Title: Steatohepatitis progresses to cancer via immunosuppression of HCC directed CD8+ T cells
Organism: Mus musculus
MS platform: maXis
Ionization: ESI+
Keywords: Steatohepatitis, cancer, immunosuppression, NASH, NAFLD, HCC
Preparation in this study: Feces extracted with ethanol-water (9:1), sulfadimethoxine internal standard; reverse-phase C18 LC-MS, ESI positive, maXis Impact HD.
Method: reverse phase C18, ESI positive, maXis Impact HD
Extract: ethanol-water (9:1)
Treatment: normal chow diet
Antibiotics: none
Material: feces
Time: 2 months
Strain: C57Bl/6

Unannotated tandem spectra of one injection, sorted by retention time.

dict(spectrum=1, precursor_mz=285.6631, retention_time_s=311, mz=[283.1606, 274.1555, 272.1538, 263.1518, 261.1468, 260.1447, 252.1489, 251.1385, 242.1340, 233.1277, 224.1233, 215.1181, 206.1134, 81.0704], intensity=[0.319, 0.351, 0.886, 0.138, 0.216, 0.852, 0.188, 0.565, 0.583, 0.998, 1.000, 0.828, 0.335, 0.206])

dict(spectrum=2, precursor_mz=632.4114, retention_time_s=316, mz=[632.4126, 630.4336, 629.3376, 448.2420, 447.2342, 429.2368, 418.1998, 411.2195, 379.2934, 373.2688, 355.2608, 331.0845, 269.1839, 159.1172], intensity=[1.000, 0.187, 0.217, 0.246, 0.409, 0.270, 0.169, 0.323, 0.255, 0.374, 0.564, 0.193, 0.172, 0.193])

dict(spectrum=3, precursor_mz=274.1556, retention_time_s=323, mz=[274.1570, 272.1562, 263.1455, 260.1428, 255.1592, 242.1353, 233.1298, 227.1195, 225.1302, 224.1224, 215.1284, 205.0966, 187.0939, 157.1035], intensity=[0.424, 1.000, 0.780, 0.610, 0.966, 0.636, 0.627, 0.475, 0.475, 0.924, 0.475, 0.568, 0.381, 0.466])

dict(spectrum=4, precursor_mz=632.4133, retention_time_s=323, mz=[632.4128, 614.3984, 605.8939, 466.2554, 465.2580, 448.2448, 447.2448, 429.2312, 411.2214, 392.2867, 373.2699, 356.2657, 355.2640, 161.1310], intensity=[1.000, 0.036, 0.041, 0.055, 0.087, 0.124, 0.286, 0.108, 0.062, 0.056, 0.058, 0.047, 0.115, 0.038])

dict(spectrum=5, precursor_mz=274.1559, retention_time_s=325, mz=[272.1529, 262.8919, 255.1577, 244.1200, 241.9822, 233.1274, 224.1258, 220.0859, 215.1172, 212.1491, 211.1072, 190.0936, 186.1192, 81.0664], intensity=[0.920, 0.383, 0.413, 0.209, 0.154, 1.000, 0.657, 0.179, 0.204, 0.159, 0.184, 0.214, 0.184, 0.279])

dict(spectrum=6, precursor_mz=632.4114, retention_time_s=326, mz=[632.4142, 630.4023, 629.3491, 492.2099, 465.2526, 448.2457, 447.2450, 447.2006, 429.2262, 373.2687, 355.2612, 337.2569, 297.1236, 227.1444], intensity=[1.000, 0.083, 0.087, 0.088, 0.111, 0.086, 0.323, 0.069, 0.067, 0.131, 0.119, 0.062, 0.064, 0.076])

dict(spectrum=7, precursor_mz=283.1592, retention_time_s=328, mz=[283.1599, 274.1517, 272.1544, 263.1477, 260.1447, 245.1402, 242.1396, 233.1301, 233.0627, 224.1237, 215.1145, 206.1136, 159.1159, 143.0851], intensity=[0.079, 0.102, 0.119, 0.092, 0.077, 0.092, 0.085, 0.352, 0.068, 1.000, 0.311, 0.077, 0.073, 0.080])

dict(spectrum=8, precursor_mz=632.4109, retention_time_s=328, mz=[632.4127, 629.3888, 608.2941, 465.2496, 448.2443, 447.2454, 432.2012, 429.2267, 427.2456, 373.2679, 356.2630, 355.2628, 307.1647, 159.1141], intensity=[1.000, 0.127, 0.110, 0.141, 0.125, 0.493, 0.138, 0.162, 0.112, 0.108, 0.203, 0.242, 0.104, 0.199])

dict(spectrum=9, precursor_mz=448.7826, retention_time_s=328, mz=[447.2824, 447.2412, 446.7865, 446.3080, 446.2742, 446.2340, 437.7665, 437.2699, 430.2421, 429.2297, 428.2686, 419.2617, 355.2627, 121.0979], intensity=[0.296, 0.860, 0.432, 0.504, 1.000, 0.384, 0.324, 0.308, 0.352, 0.256, 0.504, 0.436, 0.604, 0.364])

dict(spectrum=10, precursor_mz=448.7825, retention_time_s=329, mz=[447.2439, 446.7889, 446.2736, 437.2706, 431.3076, 428.7649, 419.2625, 413.3062, 389.2714, 356.2581, 272.2101, 159.1135, 147.1230, 137.0469], intensity=[1.000, 0.443, 0.671, 0.570, 0.232, 0.241, 0.294, 0.224, 0.228, 0.355, 0.224, 0.478, 0.232, 0.254])

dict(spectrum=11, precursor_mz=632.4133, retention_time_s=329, mz=[632.4120, 629.4012, 629.3415, 492.2159, 465.2553, 429.2370, 428.7416, 373.2720, 371.2604, 355.2636, 304.1498, 215.1380, 175.1461, 161.1282], intensity=[1.000, 0.245, 0.384, 0.147, 0.224, 0.260, 0.174, 0.216, 0.124, 0.350, 0.184, 0.145, 0.126, 0.124])

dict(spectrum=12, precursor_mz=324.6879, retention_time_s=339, mz=[323.1804, 314.1683, 313.6808, 313.1721, 312.1782, 311.6615, 311.1752, 303.1589, 301.6720, 291.1558, 272.1432, 263.1467, 233.1346, 157.1006], intensity=[0.434, 0.670, 0.387, 1.000, 0.393, 0.312, 0.538, 0.578, 0.462, 0.324, 0.405, 0.341, 0.283, 0.376])

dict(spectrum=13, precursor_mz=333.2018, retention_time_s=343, mz=[333.2039, 331.1954, 321.1595, 313.1733, 291.0971, 279.2291, 273.1823, 272.1605, 271.1469, 262.1398, 176.1000, 168.1001, 156.0649, 132.0620], intensity=[1.000, 0.137, 0.076, 0.084, 0.068, 0.100, 0.098, 0.086, 0.121, 0.176, 0.074, 0.100, 0.078, 0.092])

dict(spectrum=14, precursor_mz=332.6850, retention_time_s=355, mz=[321.1728, 310.1699, 309.6750, 300.1997, 297.2344, 283.1566, 280.1477, 271.1427, 262.1412, 249.1559, 229.0824, 162.1115, 121.1054, 81.0719], intensity=[0.792, 0.372, 0.604, 0.237, 0.261, 0.357, 1.000, 0.377, 0.676, 0.348, 0.246, 0.232, 0.237, 0.271])

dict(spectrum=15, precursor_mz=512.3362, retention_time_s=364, mz=[512.3377, 510.3487, 510.3154, 510.2870, 510.2142, 494.3361, 482.2888, 475.3128, 473.3281, 471.3443, 468.3057, 465.2397, 189.1624, 168.0966], intensity=[1.000, 0.025, 0.023, 0.028, 0.023, 0.031, 0.031, 0.025, 0.024, 0.026, 0.040, 0.026, 0.022, 0.022])

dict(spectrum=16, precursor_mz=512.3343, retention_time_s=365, mz=[512.3371, 510.3396, 509.3207, 509.2817, 497.3025, 496.3424, 485.3495, 484.3425, 475.3330, 466.3245, 384.2893, 173.1310, 118.0853, 86.0978], intensity=[1.000, 0.064, 0.070, 0.032, 0.032, 0.029, 0.059, 0.075, 0.029, 0.029, 0.036, 0.034, 0.054, 0.033])

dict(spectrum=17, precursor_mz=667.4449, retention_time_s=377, mz=[667.4443, 373.2135, 372.2099, 371.2084, 354.2046, 353.1975, 337.2326, 336.1921, 335.1880, 231.0886, 213.0784], intensity=[0.523, 0.050, 0.171, 0.849, 0.139, 1.000, 0.074, 0.053, 0.116, 0.072, 0.051])

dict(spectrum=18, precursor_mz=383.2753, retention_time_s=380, mz=[383.2731, 381.3113, 377.7485, 345.2093, 232.1424, 229.2077, 211.1356, 178.0832, 173.1348, 173.0859, 166.0766, 161.1262, 123.0926, 85.1024], intensity=[1.000, 0.032, 0.037, 0.031, 0.027, 0.033, 0.038, 0.031, 0.031, 0.038, 0.027, 0.027, 0.033, 0.031])

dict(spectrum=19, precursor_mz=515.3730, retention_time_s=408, mz=[515.3749, 513.3655, 513.3196, 497.3663, 449.2608, 437.3399, 229.1385, 207.1723, 184.0734, 161.1319, 149.1337, 135.1154, 124.9981, 124.0397], intensity=[0.326, 0.145, 0.210, 0.156, 0.078, 0.127, 0.086, 0.083, 1.000, 0.095, 0.122, 0.095, 0.101, 0.150])

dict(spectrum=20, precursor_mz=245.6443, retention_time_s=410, mz=[237.1425, 236.8344, 234.1371, 228.1294, 226.1403, 225.1310, 189.0828, 187.1471, 186.0798, 178.0898, 147.0522, 135.1107, 119.0841, 101.0583], intensity=[0.342, 0.592, 0.619, 0.395, 0.355, 1.000, 0.434, 0.342, 0.342, 0.395, 0.487, 0.631, 0.526, 0.342])

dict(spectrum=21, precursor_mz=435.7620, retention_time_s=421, mz=[435.7616, 422.2667, 299.2570, 268.2621], intensity=[0.168, 0.081, 1.000, 0.079])

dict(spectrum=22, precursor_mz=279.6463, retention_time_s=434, mz=[259.1108, 251.0810, 240.0980, 230.1433, 228.9743, 198.9762, 194.1318, 184.0703, 172.9496, 163.1492, 148.0358, 136.9300, 118.9198, 107.0814], intensity=[0.535, 0.465, 0.721, 0.430, 0.872, 0.442, 0.384, 0.547, 0.430, 0.384, 0.465, 1.000, 0.419, 0.372])

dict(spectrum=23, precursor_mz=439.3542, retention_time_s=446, mz=[439.3570, 437.1984, 423.3253, 421.3592, 299.2542, 203.1814, 191.1781, 184.0738, 175.1467, 161.1335, 159.1152, 147.1193, 121.0984, 109.1019], intensity=[1.000, 0.091, 0.101, 0.129, 0.100, 0.128, 0.080, 0.075, 0.138, 0.128, 0.112, 0.141, 0.129, 0.145])

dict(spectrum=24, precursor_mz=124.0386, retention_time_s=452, mz=[124.0382, 121.0216], intensity=[1.000, 0.060])

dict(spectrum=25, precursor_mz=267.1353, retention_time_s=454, mz=[265.1314, 256.1317, 247.1231, 246.9850, 240.1017, 228.9740, 224.9852, 208.9796, 196.1378, 190.9575, 172.9509, 154.9410, 136.9304, 85.0631], intensity=[0.324, 0.347, 0.208, 0.283, 0.173, 0.942, 0.162, 0.254, 0.156, 0.312, 0.480, 0.804, 1.000, 0.156])

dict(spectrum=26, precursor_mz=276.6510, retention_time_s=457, mz=[269.9866, 254.1468, 241.9904, 231.1274, 214.9427, 195.1441, 168.8113, 158.0397, 156.0346, 156.0060, 139.1505, 137.0557, 118.9286, 95.0858], intensity=[0.800, 0.428, 0.428, 0.443, 0.414, 0.457, 0.471, 0.443, 0.457, 0.400, 0.471, 1.000, 0.529, 0.600])

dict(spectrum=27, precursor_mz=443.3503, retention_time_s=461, mz=[441.3729, 425.3433, 423.3636, 407.3234, 249.1849, 235.1729, 217.1916, 177.1626, 175.1461, 161.1320, 149.1287, 147.1151, 121.1002, 81.0721], intensity=[0.667, 1.000, 0.170, 0.191, 0.234, 0.208, 0.187, 0.376, 0.182, 0.203, 0.220, 0.225, 0.175, 0.175])

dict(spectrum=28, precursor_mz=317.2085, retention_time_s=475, mz=[317.2055, 315.3118, 314.1934, 302.6855, 299.2620, 284.1665, 281.2509, 276.2763, 203.1803, 176.0863, 136.9300, 119.0836, 97.1029, 95.0869], intensity=[1.000, 0.419, 0.110, 0.112, 0.108, 0.086, 0.139, 0.103, 0.117, 0.115, 0.103, 0.096, 0.170, 0.163])

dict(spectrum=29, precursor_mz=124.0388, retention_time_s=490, mz=[124.0384, 97.0770], intensity=[1.000, 0.043])

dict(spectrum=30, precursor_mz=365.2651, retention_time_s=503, mz=[365.2636, 363.3359, 363.2971, 363.2470, 363.2090, 346.3285, 345.3253, 345.2848, 177.0863, 163.0759, 149.1029, 149.0584, 123.0424, 88.1120], intensity=[1.000, 0.611, 0.150, 0.337, 0.144, 0.094, 0.541, 0.081, 0.128, 0.164, 0.155, 0.119, 0.247, 0.162])

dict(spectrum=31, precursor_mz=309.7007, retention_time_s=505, mz=[308.1933, 307.7051, 299.2008, 298.6918, 298.1925, 296.1903, 295.6917, 253.2483, 248.1396, 240.1591, 239.1535, 231.1544, 230.1525, 170.9191], intensity=[0.188, 0.225, 0.783, 1.000, 0.479, 0.221, 0.397, 0.168, 0.213, 0.193, 0.549, 0.373, 0.176, 0.262])

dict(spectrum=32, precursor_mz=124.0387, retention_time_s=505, mz=[124.0874, 124.0402, 123.1127, 123.0900, 123.0552], intensity=[0.323, 1.000, 0.030, 0.033, 0.175])

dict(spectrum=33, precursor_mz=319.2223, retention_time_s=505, mz=[319.2254, 315.2007, 306.1861, 297.6723, 297.1739, 285.1615, 275.1760, 270.1475, 265.1702, 249.1547, 247.1498, 154.9897, 153.0954, 139.9854], intensity=[1.000, 0.065, 0.156, 0.112, 0.107, 0.076, 0.063, 0.074, 0.080, 0.072, 0.161, 0.132, 0.061, 0.080])

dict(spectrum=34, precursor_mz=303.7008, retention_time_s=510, mz=[301.2011, 300.1751, 292.6940, 292.1939, 285.2176, 281.1892, 281.1396, 272.1929, 267.2080, 242.1709, 210.9628, 187.1504, 184.0694, 105.0696], intensity=[0.074, 0.077, 0.500, 1.000, 0.125, 0.134, 0.088, 0.078, 0.132, 0.095, 0.092, 0.073, 0.075, 0.078])

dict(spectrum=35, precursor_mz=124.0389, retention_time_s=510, mz=[124.0375, 107.0374], intensity=[1.000, 0.066])

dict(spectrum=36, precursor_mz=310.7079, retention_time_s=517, mz=[308.7048, 308.2037, 299.7022, 299.2017, 293.2646, 292.2633, 287.6886, 278.1649, 266.1461, 264.2724, 249.1668, 240.1620, 149.1300, 105.0712], intensity=[0.232, 0.110, 0.272, 0.739, 0.172, 1.000, 0.136, 0.112, 0.091, 0.143, 0.168, 0.350, 0.097, 0.077])

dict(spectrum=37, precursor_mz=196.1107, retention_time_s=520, mz=[196.1100, 167.0239, 162.9727, 155.0995, 153.0046, 149.0125, 131.0007, 121.1000, 112.9894, 108.0868, 107.0818, 97.0629, 81.0716, 79.0538], intensity=[1.000, 0.096, 0.081, 0.100, 0.125, 0.539, 0.362, 0.144, 0.100, 0.107, 0.089, 0.125, 0.232, 0.085])

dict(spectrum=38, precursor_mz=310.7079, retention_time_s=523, mz=[308.2069, 299.6999, 299.2010, 297.6849, 297.1818, 296.6953, 293.2614, 292.2604, 291.2686, 264.2684, 249.1658, 240.1614, 149.1286, 121.0980], intensity=[0.337, 0.394, 0.660, 0.154, 0.132, 0.217, 0.315, 1.000, 0.098, 0.122, 0.247, 0.303, 0.115, 0.115])

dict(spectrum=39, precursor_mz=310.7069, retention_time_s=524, mz=[308.2024, 299.6976, 299.1985, 297.1832, 296.6974, 292.2610, 288.1945, 287.6883, 264.2706, 257.1537, 249.1664, 240.1629, 238.1501, 231.1547], intensity=[0.316, 0.479, 0.900, 0.249, 0.147, 1.000, 0.133, 0.160, 0.118, 0.181, 0.177, 0.554, 0.175, 0.128])

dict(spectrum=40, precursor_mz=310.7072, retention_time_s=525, mz=[308.2046, 306.1913, 299.6974, 299.2001, 297.1852, 293.2634, 292.2628, 249.1656, 240.1624, 238.1484, 231.1633, 199.1517, 189.1611, 109.0996], intensity=[0.438, 0.198, 0.458, 0.750, 0.154, 0.266, 1.000, 0.248, 0.443, 0.142, 0.271, 0.134, 0.157, 0.142])

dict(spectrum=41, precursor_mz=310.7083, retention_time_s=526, mz=[309.1281, 300.1996, 299.7042, 299.2010, 297.1862, 295.1805, 294.6834, 292.2602, 270.3234, 249.1691, 231.1604, 133.1075, 123.1156, 109.1007], intensity=[0.233, 0.248, 0.248, 0.837, 0.491, 0.245, 0.264, 1.000, 0.196, 0.298, 0.212, 0.184, 0.196, 0.169])

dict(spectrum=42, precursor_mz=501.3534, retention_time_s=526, mz=[501.3525, 499.3769, 499.3280, 498.3651, 498.3369, 498.2928, 478.3095, 441.3623, 381.2215, 361.2780, 327.2856, 324.6779, 191.1770, 118.9192], intensity=[1.000, 0.123, 0.112, 0.017, 0.024, 0.021, 0.016, 0.017, 0.016, 0.016, 0.031, 0.019, 0.023, 0.017])

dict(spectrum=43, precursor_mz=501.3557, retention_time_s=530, mz=[501.3513, 499.3790, 499.3266, 498.3694, 483.3401, 442.2383, 426.8137, 422.2282, 317.0988, 307.2341, 207.1708, 177.1621, 157.0141, 86.0980], intensity=[1.000, 0.134, 0.353, 0.094, 0.049, 0.037, 0.042, 0.041, 0.041, 0.038, 0.040, 0.051, 0.040, 0.042])

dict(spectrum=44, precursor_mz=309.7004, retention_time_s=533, mz=[307.6996, 307.1977, 299.1969, 298.6949, 298.1903, 295.6886, 287.1906, 286.6831, 257.1628, 248.1580, 239.1548, 230.1480, 205.1920, 161.1316], intensity=[0.239, 0.340, 0.204, 0.637, 1.000, 0.185, 0.143, 0.182, 0.121, 0.354, 0.440, 0.142, 0.125, 0.097])

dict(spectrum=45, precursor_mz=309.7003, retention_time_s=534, mz=[307.6961, 307.1985, 300.1939, 299.1920, 298.6952, 298.1922, 266.1682, 257.1656, 248.1601, 239.1542, 224.1576, 181.1021, 109.1009, 97.1011], intensity=[0.157, 0.421, 0.072, 0.086, 0.602, 1.000, 0.089, 0.258, 0.296, 0.395, 0.057, 0.075, 0.072, 0.058])

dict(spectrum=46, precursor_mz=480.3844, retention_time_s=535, mz=[441.3640, 440.3576, 439.3559, 421.3462, 381.3144, 273.2192, 245.1894, 219.1739, 135.1163, 133.0991, 95.0858], intensity=[0.049, 0.228, 1.000, 0.124, 0.066, 0.040, 0.121, 0.090, 0.062, 0.043, 0.045])

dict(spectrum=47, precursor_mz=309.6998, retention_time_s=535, mz=[307.1996, 299.6997, 299.1940, 298.6967, 298.1909, 295.6877, 287.1769, 286.6850, 266.1721, 248.1581, 239.1548, 230.1505, 187.1463, 135.1164], intensity=[0.276, 0.099, 0.160, 0.378, 1.000, 0.172, 0.100, 0.138, 0.217, 0.175, 0.411, 0.109, 0.085, 0.115])

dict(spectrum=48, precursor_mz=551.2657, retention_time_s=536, mz=[551.2654, 524.2739, 523.2692, 508.2472, 507.2397, 495.2722, 463.2109, 451.2487, 435.2152, 423.2521, 421.1992, 408.2283, 407.2198, 184.0740], intensity=[1.000, 0.052, 0.149, 0.030, 0.025, 0.038, 0.026, 0.048, 0.035, 0.031, 0.038, 0.028, 0.036, 0.039])

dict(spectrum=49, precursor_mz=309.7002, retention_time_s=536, mz=[307.6959, 307.1975, 298.6950, 298.1910, 297.1903, 266.1696, 257.1678, 248.1606, 241.1588, 239.1530, 230.1536, 201.1628, 119.0862, 109.1042], intensity=[0.202, 0.192, 0.458, 1.000, 0.164, 0.105, 0.194, 0.150, 0.111, 0.450, 0.141, 0.117, 0.105, 0.129])

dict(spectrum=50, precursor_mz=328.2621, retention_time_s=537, mz=[328.2647, 326.3770, 311.2503, 307.1968, 298.6918, 298.1923, 239.1553, 186.2194, 173.1313, 171.1164, 161.1293, 145.1002, 131.0842, 119.0872], intensity=[0.110, 1.000, 0.050, 0.149, 0.083, 0.221, 0.067, 0.071, 0.086, 0.053, 0.045, 0.073, 0.062, 0.055])

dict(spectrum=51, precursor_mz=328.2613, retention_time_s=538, mz=[328.2652, 326.3750, 311.2368, 307.6971, 307.1976, 298.6943, 298.1906, 248.1652, 239.1541, 187.1456, 186.2188, 147.1174, 145.0997, 131.0846], intensity=[0.179, 1.000, 0.079, 0.071, 0.093, 0.118, 0.216, 0.097, 0.068, 0.072, 0.103, 0.101, 0.077, 0.109])

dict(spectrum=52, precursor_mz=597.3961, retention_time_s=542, mz=[557.2957, 543.3691, 487.3783, 477.2235, 445.3629, 422.3713, 421.3662, 404.3582, 403.3572, 379.2456, 147.0433, 140.0654, 124.0471, 123.0454], intensity=[0.152, 0.347, 0.291, 0.157, 0.243, 0.440, 1.000, 0.389, 0.800, 0.149, 0.355, 0.149, 0.189, 0.797])

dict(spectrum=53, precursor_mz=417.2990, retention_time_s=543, mz=[417.2965, 408.7926, 389.1888, 336.1733, 335.1672, 319.1461, 318.1440, 291.1129, 216.1373, 213.1599, 213.1005, 202.1247, 185.1336, 137.0593], intensity=[1.000, 0.138, 0.155, 0.140, 0.358, 0.162, 0.131, 0.131, 0.230, 0.153, 0.220, 0.169, 0.230, 0.622])

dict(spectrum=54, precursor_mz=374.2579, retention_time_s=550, mz=[374.2570, 355.2834, 355.2161, 338.2058, 337.2029, 319.1937, 263.2402, 243.1395, 206.1222, 197.1203, 167.0162, 149.0125, 131.0021, 95.0880], intensity=[1.000, 0.059, 0.055, 0.066, 0.186, 0.054, 0.090, 0.050, 0.067, 0.085, 0.054, 0.179, 0.148, 0.093])

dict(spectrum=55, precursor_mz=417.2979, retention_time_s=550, mz=[417.2954, 415.3968, 415.2204, 337.2070, 333.1582, 320.1550, 267.1102, 211.1558, 173.1317, 155.0055, 143.0689, 137.0602, 129.0674, 106.0681], intensity=[1.000, 0.079, 0.074, 0.096, 0.129, 0.083, 0.055, 0.072, 0.079, 0.086, 0.074, 0.272, 0.055, 0.064])

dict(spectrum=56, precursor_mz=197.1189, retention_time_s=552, mz=[197.1173, 177.1615, 167.0204, 154.0764, 149.1275, 149.0114, 135.1194, 131.0026, 123.1213, 119.0832, 109.1022, 92.0575, 91.0549, 79.0528], intensity=[0.484, 0.097, 0.974, 0.109, 0.074, 1.000, 0.171, 0.510, 0.159, 0.080, 0.174, 0.086, 0.162, 0.091])

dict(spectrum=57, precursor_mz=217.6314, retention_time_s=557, mz=[215.1294, 207.1364, 206.1254, 197.1192, 185.7953, 167.0221, 166.9954, 149.0120, 131.0020, 112.9900, 105.0452, 101.0421, 95.0875, 81.0658], intensity=[0.048, 0.058, 0.894, 1.000, 0.045, 0.364, 0.055, 0.550, 0.573, 0.130, 0.085, 0.045, 0.102, 0.066])

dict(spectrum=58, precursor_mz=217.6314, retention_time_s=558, mz=[206.1228, 203.1828, 197.1194, 167.0204, 152.0058, 151.0108, 149.0101, 133.0972, 131.0013, 123.1168, 98.9769, 97.0651, 95.0876, 81.0726], intensity=[1.000, 0.080, 0.745, 0.102, 0.078, 0.078, 0.641, 0.084, 0.613, 0.110, 0.061, 0.082, 0.149, 0.177])

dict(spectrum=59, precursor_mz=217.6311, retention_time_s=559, mz=[206.1228, 197.1177, 197.0623, 167.0208, 163.1472, 149.0106, 135.1120, 131.0018, 95.0853, 81.0713], intensity=[1.000, 0.728, 0.043, 0.223, 0.057, 0.457, 0.044, 0.278, 0.044, 0.074])

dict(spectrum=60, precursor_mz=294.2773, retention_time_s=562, mz=[294.2742, 276.2026, 246.9840, 233.0249, 189.1752, 168.1404, 165.1243, 151.1452, 145.0494, 128.1092, 121.0973, 114.0891, 110.1081, 109.1020], intensity=[1.000, 0.081, 0.120, 0.107, 0.136, 0.120, 0.097, 0.081, 0.094, 0.084, 0.078, 0.123, 0.100, 0.110])

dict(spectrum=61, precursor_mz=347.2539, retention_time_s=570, mz=[347.2523, 345.2326, 338.1038, 327.0966, 324.7459, 311.3148, 304.2298, 296.6867, 249.2141, 184.0713, 130.9990, 97.1032, 95.0848, 83.0866], intensity=[1.000, 0.080, 0.042, 0.052, 0.045, 0.051, 0.040, 0.042, 0.049, 0.056, 0.040, 0.045, 0.045, 0.047])

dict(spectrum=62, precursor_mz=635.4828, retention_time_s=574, mz=[635.4854, 633.4700, 632.4554, 631.5333, 538.5200, 338.2396, 337.2349, 319.2206], intensity=[1.000, 0.572, 0.035, 0.030, 0.025, 0.064, 0.466, 0.062])

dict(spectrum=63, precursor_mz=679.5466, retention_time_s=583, mz=[677.4838, 354.2696, 353.2657, 351.2795, 350.2724, 349.2696], intensity=[0.059, 0.097, 0.678, 0.043, 0.403, 1.000])

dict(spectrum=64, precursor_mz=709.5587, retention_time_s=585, mz=[380.2852, 379.2813, 363.2643, 354.2665, 353.2651, 350.2712, 349.2737], intensity=[0.182, 0.944, 0.055, 0.173, 1.000, 0.078, 0.132])

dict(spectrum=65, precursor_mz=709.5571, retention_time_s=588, mz=[380.2834, 379.2801, 355.2769, 354.2692, 353.2648, 350.2764, 349.2676], intensity=[0.191, 0.934, 0.050, 0.189, 1.000, 0.078, 0.126])

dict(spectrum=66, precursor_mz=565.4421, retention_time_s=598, mz=[565.4427, 563.4252, 563.3110, 562.4884, 547.3521, 385.2600, 296.2281, 295.2191, 293.2065, 281.0785, 266.2494, 184.0745, 155.0081, 145.0847], intensity=[1.000, 0.018, 0.017, 0.021, 0.012, 0.015, 0.030, 0.055, 0.088, 0.015, 0.013, 0.024, 0.018, 0.133])

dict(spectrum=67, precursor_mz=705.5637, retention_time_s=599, mz=[705.5707, 703.5743, 703.4284, 380.2828, 379.2788, 351.2964, 350.3005, 349.2693, 345.2381, 185.0772, 184.0721], intensity=[0.043, 0.255, 0.041, 0.130, 0.677, 0.111, 0.726, 1.000, 0.049, 0.052, 0.742])

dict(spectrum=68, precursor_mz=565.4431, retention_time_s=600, mz=[565.4449, 563.4476, 563.4158, 562.4849, 562.4310, 562.3954, 295.2281, 294.2062, 293.2086, 282.2736, 184.0727, 145.0857, 140.0695, 83.0861], intensity=[1.000, 0.032, 0.022, 0.036, 0.029, 0.022, 0.024, 0.021, 0.024, 0.021, 0.032, 0.145, 0.021, 0.019])

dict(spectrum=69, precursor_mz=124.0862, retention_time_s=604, mz=[124.0880, 115.9649, 95.0615], intensity=[1.000, 0.073, 0.065])

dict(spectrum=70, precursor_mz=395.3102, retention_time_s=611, mz=[395.3105, 393.3426, 393.1559, 392.3218, 301.2135, 243.2094, 201.7819, 187.0926, 185.1260, 159.1160, 144.0800, 143.0859, 135.1157, 117.0771], intensity=[1.000, 0.060, 0.038, 0.035, 0.037, 0.053, 0.055, 0.038, 0.063, 0.033, 0.070, 0.037, 0.041, 0.049])

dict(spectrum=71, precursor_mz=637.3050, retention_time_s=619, mz=[637.3041, 635.4783, 634.4710, 582.2452, 581.2418, 526.1857, 525.1786, 394.0941, 393.0845, 338.0269, 337.0213, 239.0448, 147.1177], intensity=[1.000, 0.038, 0.029, 0.118, 0.411, 0.026, 0.103, 0.021, 0.106, 0.021, 0.125, 0.018, 0.030])

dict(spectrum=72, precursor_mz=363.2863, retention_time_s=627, mz=[363.2849, 361.3391, 361.3025, 361.2672, 354.7523, 344.3391, 341.2669, 333.2615, 329.2318, 319.2293, 205.2272, 205.0095, 153.0728, 81.0718], intensity=[1.000, 0.021, 0.026, 0.046, 0.016, 0.018, 0.013, 0.013, 0.014, 0.014, 0.015, 0.016, 0.016, 0.013])

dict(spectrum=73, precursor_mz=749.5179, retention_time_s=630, mz=[749.5170, 747.9565, 747.5314, 746.4655, 495.3267, 435.2650, 408.2455, 407.2379, 366.2679, 365.2627, 363.2474, 326.1418, 184.0714, 140.0695], intensity=[1.000, 0.020, 0.022, 0.019, 0.019, 0.018, 0.021, 0.132, 0.020, 0.119, 0.053, 0.017, 0.018, 0.023])

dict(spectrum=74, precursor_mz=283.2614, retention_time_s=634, mz=[283.2654, 281.2448, 265.2520, 247.2401, 195.1750, 191.1828, 168.1469, 153.1620, 153.1296, 149.1329, 125.0964, 107.0860, 95.0867, 93.0683], intensity=[0.737, 0.276, 1.000, 0.816, 0.296, 0.283, 0.237, 0.257, 0.270, 0.625, 0.421, 0.224, 0.290, 0.290])

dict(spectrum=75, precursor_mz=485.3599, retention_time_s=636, mz=[485.3581, 483.3443, 482.3681, 465.3278, 426.3618], intensity=[1.000, 0.577, 0.068, 0.025, 0.023])

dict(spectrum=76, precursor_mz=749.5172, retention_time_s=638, mz=[749.5178, 747.5884, 746.5895, 746.5362, 567.4299, 436.2815, 435.2749, 391.3189, 391.2830, 388.2715, 381.2925, 365.2642, 337.2325, 284.1594], intensity=[1.000, 0.030, 0.023, 0.025, 0.025, 0.029, 0.084, 0.022, 0.099, 0.025, 0.044, 0.033, 0.044, 0.033])

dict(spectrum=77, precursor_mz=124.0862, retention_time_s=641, mz=[124.0877, 124.0658, 124.0389, 123.0925, 123.0588, 122.9558], intensity=[1.000, 0.062, 0.793, 0.235, 0.170, 0.062])

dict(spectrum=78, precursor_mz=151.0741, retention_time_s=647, mz=[151.0766, 134.0683, 110.0695, 104.0406], intensity=[1.000, 0.093, 0.161, 0.107])

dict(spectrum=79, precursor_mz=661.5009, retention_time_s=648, mz=[661.5020, 659.5355, 659.4901, 659.4369, 659.3965, 658.5457, 658.4583, 658.4331, 640.4574, 365.2688, 347.2514, 338.2347, 337.2342, 316.2474], intensity=[1.000, 0.033, 0.060, 0.029, 0.025, 0.032, 0.037, 0.033, 0.021, 0.024, 0.079, 0.050, 0.226, 0.027])

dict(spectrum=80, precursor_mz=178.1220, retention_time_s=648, mz=[178.1231, 119.0484], intensity=[1.000, 0.211])

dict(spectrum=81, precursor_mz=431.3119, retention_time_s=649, mz=[431.3121, 429.3632, 429.3205, 428.3847, 418.2671, 417.2378, 415.3486, 414.3518, 402.2185, 375.2095, 282.1299, 243.1255, 184.0666, 151.0751], intensity=[1.000, 0.100, 0.060, 0.070, 0.053, 0.069, 0.104, 0.107, 0.056, 0.103, 0.056, 0.056, 0.069, 0.057])

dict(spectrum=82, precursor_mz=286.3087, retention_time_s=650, mz=[284.2954, 261.8915, 192.8675, 165.0923, 159.0759, 127.1158, 119.0163], intensity=[1.000, 0.456, 0.521, 0.326, 0.456, 0.478, 0.608])

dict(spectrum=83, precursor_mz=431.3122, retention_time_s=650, mz=[431.3123, 429.3681, 417.2485, 415.3552, 391.1994, 389.1961, 274.2548, 188.1036, 177.1576, 174.9899, 151.0748, 116.0760, 97.1017, 95.0870], intensity=[1.000, 0.095, 0.055, 0.036, 0.034, 0.084, 0.036, 0.062, 0.044, 0.031, 0.040, 0.033, 0.031, 0.031])

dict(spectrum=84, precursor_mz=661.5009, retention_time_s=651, mz=[661.5017, 347.2543, 338.2379, 337.2336], intensity=[1.000, 0.143, 0.134, 0.765])

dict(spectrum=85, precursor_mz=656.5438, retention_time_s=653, mz=[653.5828, 653.4338, 347.2538, 337.2321, 325.2751, 316.2592, 315.2509, 307.2617, 297.2404, 280.2345, 279.2343, 95.0842], intensity=[0.041, 0.062, 0.236, 1.000, 0.158, 0.040, 0.152, 0.072, 0.109, 0.058, 0.100, 0.041])

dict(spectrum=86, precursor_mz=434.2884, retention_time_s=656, mz=[434.2867, 418.2585, 417.2526, 377.2231, 376.2107, 375.2054, 349.1909, 231.1487, 217.1413, 216.1364, 203.1153, 188.1051, 151.0759, 123.0429], intensity=[1.000, 0.128, 0.155, 0.259, 0.107, 0.587, 0.090, 0.343, 0.114, 0.598, 0.141, 0.325, 0.272, 0.126])

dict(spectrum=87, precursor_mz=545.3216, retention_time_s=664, mz=[545.3196, 543.4675, 543.3683, 542.3857, 530.4919, 529.4877, 417.3620, 254.1479, 230.1506, 202.1229, 177.0923, 165.0888, 151.0702, 139.0551], intensity=[1.000, 0.056, 0.151, 0.087, 0.049, 0.063, 0.072, 0.068, 0.069, 0.049, 0.049, 0.191, 0.051, 0.049])

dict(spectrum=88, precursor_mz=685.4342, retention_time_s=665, mz=[685.4382, 683.5707, 644.4675, 407.3029, 356.2619, 355.2593, 339.2833, 333.2161, 332.2295, 280.2407, 262.2619, 248.1273, 184.0710, 121.1002], intensity=[1.000, 0.043, 0.053, 0.047, 0.069, 0.042, 0.078, 0.042, 0.046, 0.097, 0.046, 0.046, 0.043, 0.068])

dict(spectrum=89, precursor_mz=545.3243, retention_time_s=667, mz=[545.3241, 543.3843, 542.4305, 427.2478, 418.3932, 417.3804, 334.2997, 294.1867, 231.1708, 230.1519, 165.0895, 116.0703, 114.0666, 81.0745], intensity=[1.000, 0.128, 0.072, 0.053, 0.051, 0.063, 0.053, 0.059, 0.063, 0.075, 0.387, 0.115, 0.124, 0.058])

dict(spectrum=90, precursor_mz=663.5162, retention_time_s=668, mz=[663.5153, 661.5013, 338.2391, 337.2298], intensity=[0.841, 1.000, 0.048, 0.065])

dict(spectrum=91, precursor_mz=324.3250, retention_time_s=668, mz=[324.3245, 322.1604, 286.3121, 263.8837, 197.1844, 193.8691, 177.1610, 166.1564, 128.1007, 111.0819, 110.1052, 100.0739, 97.1029, 93.0558], intensity=[1.000, 0.094, 0.101, 0.083, 0.079, 0.079, 0.108, 0.086, 0.076, 0.094, 0.101, 0.086, 0.216, 0.126])
